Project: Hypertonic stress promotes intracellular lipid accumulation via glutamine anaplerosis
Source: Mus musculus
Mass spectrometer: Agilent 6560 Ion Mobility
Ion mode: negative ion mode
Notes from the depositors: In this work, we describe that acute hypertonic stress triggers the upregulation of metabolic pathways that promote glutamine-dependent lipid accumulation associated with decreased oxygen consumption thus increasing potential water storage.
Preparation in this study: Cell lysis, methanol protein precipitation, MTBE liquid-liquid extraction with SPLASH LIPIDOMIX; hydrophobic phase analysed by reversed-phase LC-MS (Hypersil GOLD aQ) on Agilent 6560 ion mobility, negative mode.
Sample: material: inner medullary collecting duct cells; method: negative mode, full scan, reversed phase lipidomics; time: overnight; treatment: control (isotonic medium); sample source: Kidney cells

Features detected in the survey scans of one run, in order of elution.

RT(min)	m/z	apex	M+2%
4.95	512.3361	1.4e4	-
4.97	608.3183	1.8e4	-
4.97	997.6248	1.1e4	-
5.00	557.3210	1.5e4	-
5.04	530.3185	1.5e4	-
5.07	947.6099	9.6e3	-
5.07	368.3170	8.8e3	-
5.09	339.2901	1.1e4	-
5.12	594.3414	2.3e4	-
5.12	538.3504	8.2e3	-
5.14	623.3203	1.8e4	-
5.14	973.6249	1.8e4	-
5.15	641.3774	2.0e4	-
5.15	1030.6848	1.3e4	-
5.15	571.3763	9.7e3	-
5.17	512.3624	2.0e4	-
5.17	1100.7740	1.2e4	-
5.17	1623.1271	9.9e3	48
5.17	535.3055	9.0e3	-
5.17	1023.6405	8.4e3	-
5.19	1093.7306	8.0e3	-
5.20	634.3342	1.4e4	-
5.20	174.9559	8.7e3	-
5.22	423.3840	1.9e4	-
5.24	321.2109	9.4e3	-
5.24	583.3345	8.8e3	-
5.24	242.9917	7.7e3	-
5.27	1013.7276	1.9e4	-
5.27	321.0073	7.8e3	-
5.29	999.6407	1.8e4	-
5.29	242.9894	9.4e3	-
5.30	664.4185	1.6e4	-
5.30	401.0089	1.0e4	-
5.30	971.6812	9.6e3	-
5.32	553.3252	1.1e4	-
5.32	431.0122	8.3e3	-
5.33	964.6379	2.4e4	19
5.33	546.2816	1.5e4	-
5.33	271.2276	1.5e4	-
5.35	957.5959	2.1e4	-
5.35	329.0044	8.5e3	-
5.35	337.0004	8.0e3	-
5.37	295.0044	8.0e3	-
5.38	369.3001	8.9e3	-
5.38	335.0036	8.3e3	-
5.40	532.3436	9.7e3	-
5.40	276.9918	8.8e3	-
5.40	399.0105	8.4e3	-
5.40	257.2266	7.9e3	-
5.42	254.9878	8.9e3	-
5.43	713.3523	9.6e3	-
5.43	274.9976	7.7e3	-
5.45	369.0039	8.3e3	-
5.47	317.0046	8.3e3	-
5.48	297.0012	7.8e3	-
5.50	516.3114	1.6e4	-
5.52	959.6451	9.0e3	-
5.52	276.9957	8.0e3	-
5.55	594.3418	1.5e4	-
5.55	543.3410	1.1e4	-
5.58	297.2433	1.5e4	-
5.60	917.6353	2.3e4	-
5.62	554.3455	2.4e4	-
5.62	283.0036	8.5e3	-
5.63	491.3234	1.4e4	-
5.63	563.3429	9.7e3	-
5.63	694.4298	9.4e3	-
5.63	331.0031	8.3e3	-
5.65	490.3297	9.3e3	-
5.65	873.5730	8.5e3	-
5.67	600.3861	1.5e4	-
5.67	273.0097	8.4e3	-
5.68	875.5877	9.0e3	-
5.72	945.6651	1.0e4	-
5.72	943.6495	1.0e4	-
5.72	289.0098	8.8e3	-
5.75	466.2945	1.9e4	-
5.77	369.0076	8.7e3	-
5.77	274.9981	8.5e3	-
5.77	244.9993	8.4e3	-
5.78	512.3334	1.0e4	-
5.80	580.3614	1.5e4	-
5.80	435.2878	1.1e4	-
5.80	267.0058	7.8e3	-
5.82	517.3371	1.1e4	-
5.82	276.9941	9.6e3	-
5.82	349.0073	8.2e3	-
5.83	609.0301	7.9e3	-
5.85	520.3855	1.3e4	-
5.85	483.0166	9.3e3	-
5.85	331.0053	8.4e3	-
5.85	317.0044	8.4e3	-
5.87	525.3033	1.4e4	-
5.88	254.9880	7.8e3	-
5.90	623.4161	1.7e4	-
5.90	227.2015	1.4e4	-
5.90	369.0040	1.1e4	-
5.90	449.3123	9.1e3	-
5.90	305.0071	8.6e3	-
5.92	251.0017	8.4e3	-
5.92	395.2213	8.3e3	-
5.92	581.0259	7.8e3	-
5.93	319.0029	1.4e4	-
5.93	337.0074	9.1e3	-
5.93	435.0135	8.9e3	-
5.93	292.9993	8.0e3	-
5.93	229.1964	7.9e3	-
5.95	230.9979	8.0e3	-
5.95	393.0095	8.0e3	-
5.97	618.3774	1.8e4	-
5.97	492.3100	9.4e3	-
5.97	411.0128	8.6e3	-
5.97	276.9983	8.4e3	-
5.98	401.0096	1.0e4	-
5.98	242.9878	1.0e4	-
5.98	329.0059	7.8e3	-
6.00	355.0139	1.1e4	-
6.02	337.0001	8.9e3	-
6.02	417.0147	8.5e3	-
6.02	407.0113	8.2e3	-
6.02	353.0055	7.8e3	-
6.03	281.0004	1.0e4	-
6.05	537.3199	1.5e4	-
6.05	994.9365	1.2e4	-
6.05	453.3944	1.2e4	-
6.05	369.0090	8.8e3	-
6.06	352.1949	7.8e3	-
6.08	547.0204	9.9e3	-
6.10	475.3267	9.7e3	-
6.10	299.2590	8.4e3	-
6.11	483.0190	9.3e3	-
6.13	303.0045	8.3e3	-
6.15	375.0074	8.3e3	-
6.15	535.0235	8.1e3	-
6.16	447.0179	9.2e3	-
6.16	627.0304	8.6e3	-
6.16	661.0346	8.1e3	-
6.16	337.0102	8.0e3	-
6.18	359.0035	9.3e3	-
6.18	445.0158	9.3e3	-
6.18	381.0098	8.8e3	-
6.18	305.0079	8.7e3	-
6.18	267.0049	8.3e3	-
6.18	429.0156	8.1e3	-
6.20	173.0453	8.2e3	-
6.20	273.0093	8.0e3	-
6.21	381.3371	1.7e4	-
6.21	540.3660	1.7e4	-
6.21	387.0154	9.2e3	-
6.23	371.2189	1.1e4	-
6.23	531.0221	8.6e3	-
6.23	557.0230	8.1e3	-
6.25	636.3496	1.8e4	-
6.25	585.3513	1.2e4	-
6.25	596.3596	9.6e3	-
6.25	447.0213	8.7e3	-
6.25	457.3163	8.1e3	-
6.25	329.0053	8.0e3	-
6.26	459.3224	1.4e4	-
6.30	549.3636	1.2e4	-
6.30	450.2987	1.2e4	-
6.30	273.0156	8.7e3	-
6.33	317.0039	9.3e3	-
6.35	1003.6722	1.9e4	-
6.35	377.0094	8.9e3	-
6.36	337.0016	8.2e3	-
6.38	276.9975	8.9e3	-
6.38	282.9991	8.5e3	-
6.38	452.3138	7.7e3	-
6.41	534.3562	1.7e4	-
6.41	1029.6876	1.2e4	-
6.43	273.0085	8.4e3	-
6.45	262.9937	7.8e3	-
6.46	264.9911	8.6e3	-
6.50	333.0116	9.1e3	-
6.50	369.0086	9.0e3	-
6.50	264.9954	8.3e3	-
6.51	719.5641	2.4e4	-
6.51	291.2328	2.2e4	-
6.51	429.2835	1.0e4	-
6.51	692.4500	9.9e3	-
6.51	387.0120	8.1e3	-
6.53	1044.9332	1.2e4	-
6.53	411.3477	1.1e4	-
6.53	231.0042	8.6e3	-
6.53	279.0044	7.8e3	-
6.55	242.9879	1.0e4	-
6.55	285.0006	9.1e3	-
6.55	429.0128	8.6e3	-
6.55	493.0213	8.5e3	-
6.55	299.0023	8.3e3	-
6.55	219.0041	8.0e3	-
6.56	274.9991	9.2e3	-
6.56	639.0338	8.4e3	-
6.56	327.0065	8.0e3	-
6.58	354.3018	1.3e4	-
6.58	337.0067	8.3e3	-
6.58	329.0061	8.1e3	-
6.58	637.0341	7.9e3	-
6.60	363.0082	1.0e4	-
